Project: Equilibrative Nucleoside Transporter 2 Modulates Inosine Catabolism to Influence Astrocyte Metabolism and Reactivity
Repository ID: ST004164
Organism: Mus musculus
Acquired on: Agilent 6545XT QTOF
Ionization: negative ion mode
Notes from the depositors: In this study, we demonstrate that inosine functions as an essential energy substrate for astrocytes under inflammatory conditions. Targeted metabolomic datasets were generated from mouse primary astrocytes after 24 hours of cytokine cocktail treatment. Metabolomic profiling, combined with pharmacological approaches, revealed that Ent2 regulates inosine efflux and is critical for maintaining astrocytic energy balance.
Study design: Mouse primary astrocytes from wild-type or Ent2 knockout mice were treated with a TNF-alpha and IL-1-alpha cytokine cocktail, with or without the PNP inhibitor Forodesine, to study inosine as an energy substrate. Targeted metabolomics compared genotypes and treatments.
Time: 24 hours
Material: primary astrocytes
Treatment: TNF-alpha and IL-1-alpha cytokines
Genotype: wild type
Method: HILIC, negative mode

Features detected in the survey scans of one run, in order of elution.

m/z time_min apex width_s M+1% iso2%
69.0 0.33 3.2e2 8 - -
231.0 0.35 3.2e2 3 - -
80.9 0.38 2.2e2 3 - -
194.9 0.56 3.4e2 16 - -
117.0 0.56 3.1e2 3 - -
99.0 0.58 2.9e2 11 - -
73.0 0.64 3.1e2 3 - -
117.0 0.68 2.9e2 7 - -
80.9 0.70 2.5e2 3 - -
131.0 0.72 2.2e2 6 - -
73.0 0.73 3.0e2 7 - -
87.0 0.74 2.8e2 7 - -
340.8 0.94 2.8e2 3 - -
102.0 1.04 3.2e2 7 - -
324.8 1.11 2.9e2 5 - -
242.2 1.39 3.6e2 2 - -
87.0 1.42 3.5e2 5 - -
217.0 1.44 3.3e2 31 - -
208.0 1.53 3.5e2 5 - -
355.0 1.55 3.5e2 5 - -
66.0 1.60 2.4e2 10 - -
165.0 1.81 3.6e2 11 - -
66.0 1.85 3.6e2 5 - -
280.0 1.85 3.0e2 3 - -
103.0 1.85 3.0e2 7 - -
72.0 1.88 3.1e2 2 - -
97.0 2.11 3.3e2 3 - -
103.0 2.14 2.6e2 5 - -
160.8 2.15 3.5e2 5 - -
66.0 2.16 2.9e2 3 - -
118.0 2.17 3.5e2 4 - -
66.0 2.28 2.8e2 5 - -
66.0 2.39 3.1e2 4 - -
154.9 2.41 3.5e2 18 - -
73.0 2.44 2.6e2 4 - -
190.0 2.49 3.1e2 7 - -
108.0 2.54 2.8e2 2 - -
66.0 2.81 2.9e2 7 - -
206.0 2.85 3.6e2 13 - -
257.9 2.86 3.4e2 11 - -
